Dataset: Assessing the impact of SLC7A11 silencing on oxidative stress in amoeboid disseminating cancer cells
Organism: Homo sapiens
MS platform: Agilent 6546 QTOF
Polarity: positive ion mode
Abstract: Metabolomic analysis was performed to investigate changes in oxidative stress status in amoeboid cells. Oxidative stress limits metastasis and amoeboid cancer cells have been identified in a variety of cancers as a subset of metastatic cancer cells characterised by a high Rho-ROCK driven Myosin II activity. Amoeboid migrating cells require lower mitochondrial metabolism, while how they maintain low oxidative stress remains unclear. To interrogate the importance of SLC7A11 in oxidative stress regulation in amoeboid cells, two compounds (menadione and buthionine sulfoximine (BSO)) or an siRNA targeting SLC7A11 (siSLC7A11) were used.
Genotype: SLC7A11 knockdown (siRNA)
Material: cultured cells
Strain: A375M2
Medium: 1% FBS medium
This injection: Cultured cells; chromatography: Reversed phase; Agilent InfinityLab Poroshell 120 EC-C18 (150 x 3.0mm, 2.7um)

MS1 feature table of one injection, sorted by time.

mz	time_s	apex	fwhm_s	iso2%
1212.018	837	5.5e3	8	-
1209.170	837	5.1e3	7	-
1208.873	838	1.1e4	8	-
341.153	838	6.9e3	22	-
1208.605	838	6.9e3	7	-
420.206	840	1.2e4	6	-
282.890	840	7.1e3	94	-
186.220	842	1.5e4	5	-
263.123	844	1.0e4	7	-
298.867	847	1.3e4	199	-
221.188	847	5.5e3	25	-
355.329	848	9.3e3	5	-
447.288	850	1.9e4	14	-
434.841	850	1.2e4	221	-
295.149	851	6.0e3	6	-
372.867	851	5.1e3	84	-
450.806	852	7.3e3	178	-
519.322	852	5.9e3	5	-
289.138	852	5.6e3	8	-
490.294	852	5.4e3	11	-
202.214	852	5.4e3	5	-
456.823	853	8.9e3	218	-
235.203	853	5.5e3	16	-
126.935	855	7.8e3	82	-
196.915	857	7.1e3	12	-
402.125	857	5.7e3	4	-
424.107	858	1.8e4	6	-
514.296	858	1.4e4	5	-
267.118	859	7.9e3	5	-
239.965	859	7.2e3	181	-
519.319	860	9.0e3	66	-
589.448	861	1.6e4	5	-
118.946	861	5.2e3	135	-
360.271	862	1.6e4	5	-
300.081	862	8.0e3	6	-
355.328	864	1.1e4	6	-
348.184	864	5.6e3	4	-
320.849	865	5.5e3	111	-
467.391	866	7.0e3	5	-
270.277	866	6.0e3	7	-
163.106	867	8.4e3	4	-
311.189	867	5.6e3	20	-
608.230	868	2.5e4	5	-
626.240	868	1.6e4	5	-
332.597	868	9.5e3	5	-
664.195	868	6.6e3	6	-
710.190	868	6.1e3	4	-
267.645	868	5.4e3	64	-
840.149	868	5.3e3	5	-
336.175	869	1.1e4	5	-
440.858	870	6.4e3	228	-
281.097	871	5.2e3	6	-
337.195	872	1.1e4	5	-
334.292	873	6.8e3	4	-
104.106	873	5.6e3	66	-
450.810	874	5.7e3	7	-
183.111	874	5.5e3	4	-
299.108	874	5.4e3	6	-
497.339	875	1.4e4	56	-
226.251	875	9.9e3	5	-
362.323	875	6.2e3	4	-
523.175	876	2.0e4	5	-
318.297	876	5.5e3	4	-
258.880	877	8.9e3	243	-
438.294	877	5.1e3	56	-
213.144	878	9.8e3	6	-
491.126	879	8.1e3	5	-
373.216	879	6.5e3	13	-
553.384	879	6.3e3	32	-
212.116	881	1.5e4	5	-
195.090	881	5.6e3	4	-
304.885	883	7.2e3	198	-
119.084	884	1.5e4	5	-
191.105	885	1.3e4	5	-
172.168	885	6.2e3	4	-
142.157	885	6.0e3	4	-
110.008	887	6.7e3	132	-
355.328	889	1.1e4	5	-
271.272	890	1.6e4	6	-
279.154	891	7.3e3	8	-
394.850	891	5.3e3	85	-
313.355	892	2.2e4	10	-
453.207	892	8.6e3	5	-
285.287	893	9.1e3	7	-
320.329	893	6.0e3	7	-
301.282	894	9.4e3	6	-
567.271	894	5.8e3	6	-
377.347	894	5.8e3	6	-
240.230	895	9.8e3	7	-
567.277	895	8.0e3	6	-
340.280	897	1.6e4	4	-
240.134	897	1.3e4	5	-
230.246	897	1.0e4	5	-
295.067	897	1.0e4	6	-
539.149	898	1.1e4	6	-
218.152	898	8.2e3	5	-
255.111	899	5.5e3	8	-
214.926	900	9.1e3	8	-
431.194	900	5.7e3	5	-
384.306	901	9.9e3	8	-
362.324	902	1.4e4	5	-
186.220	903	1.2e4	6	-
268.298	903	6.8e3	13	-
252.267	904	7.6e3	7	-
266.282	904	6.3e3	6	-
238.251	904	5.8e3	6	-
255.277	904	5.5e3	8	-
283.308	904	5.2e3	8	-
331.246	906	2.1e4	5	-
397.339	906	1.6e4	7	-
326.313	906	5.9e3	6	-
478.805	906	5.1e3	116	-
343.293	907	1.5e4	6	-
548.336	907	8.2e3	11	-
140.949	907	5.7e3	33	-
288.287	908	1.3e4	5	-
240.230	908	9.8e3	7	-
519.143	908	6.3e3	6	-
316.282	908	5.4e3	4	-
400.199	909	9.2e3	19	-
261.129	909	6.6e3	80	-
244.262	911	6.6e3	5	-
323.303	912	9.1e3	5	-
246.125	912	7.1e3	6	-
196.915	912	6.9e3	39	-
523.175	912	6.9e3	6	-
341.314	912	5.8e3	5	-
359.237	913	5.9e3	10	-
339.175	914	5.1e3	5	-
317.150	915	6.2e3	5	-
355.330	915	6.1e3	7	-
339.133	916	8.7e3	7	-
353.386	918	8.3e3	7	-
250.176	920	1.5e4	11	-
773.268	921	7.6e3	9	-
353.314	921	6.2e3	6	-
200.236	922	1.2e4	6	-
485.232	922	8.9e3	9	-
441.206	923	2.3e4	6	-
471.216	923	1.3e4	21	-
244.261	924	2.3e4	5	-
414.329	924	1.6e4	5	-
332.329	924	8.5e3	11	-
227.123	926	1.4e4	7	-
353.153	926	7.8e3	5	-
263.234	927	6.7e3	26	-
211.142	927	6.7e3	5	-
301.073	928	1.6e4	6	-
279.091	928	5.3e3	6	-
320.202	930	1.1e4	7	-
616.172	930	1.0e4	8	-
311.304	930	9.0e3	7	-
443.230	930	5.7e3	7	-
435.151	931	1.2e4	9	-
242.283	931	5.8e3	5	-
426.161	932	7.2e3	7	-
441.206	935	8.7e3	6	-
214.927	935	7.4e3	13	-
554.596	935	5.7e3	10	-
202.923	937	1.0e4	233	-
310.269	937	6.9e3	4	-
431.258	939	5.8e3	12	-
518.318	940	6.5e3	29	-
367.133	941	6.1e3	6	-
244.261	942	9.6e3	5	-
475.321	947	7.0e3	205	-
387.356	947	6.6e3	7	-
554.594	948	5.8e3	136	-
295.090	948	5.4e3	7	-
228.267	949	1.5e4	6	-
387.319	949	1.3e4	5	-
387.139	949	6.8e3	6	-
228.242	950	1.2e4	6	-
418.876	950	6.5e3	154	-
315.298	952	1.3e4	6	-
280.261	952	7.4e3	7	-
326.866	954	6.4e3	237	-
391.207	954	5.6e3	8	-
611.242	955	7.7e3	7	-
773.271	956	8.8e3	5	-
270.278	956	8.0e3	5	-
467.156	957	9.4e3	6	-
272.256	960	1.3e4	7	-
102.091	960	1.1e4	7	-
244.225	960	5.4e3	5	-
389.181	961	6.9e3	6	-
402.318	962	1.7e4	5	-
563.373	962	1.7e4	14	-
329.314	962	1.1e4	6	-
288.287	962	7.4e3	5	-
296.181	963	6.0e3	6	-
341.386	964	1.8e4	17	-
546.276	965	9.4e3	16	-
664.196	965	8.7e3	9	-
337.319	966	2.0e4	11	-
381.185	966	1.1e4	15	-
524.295	966	1.0e4	21	-
277.251	967	2.6e4	21	-
339.287	967	5.4e3	15	-
410.371	968	1.4e4	6	-
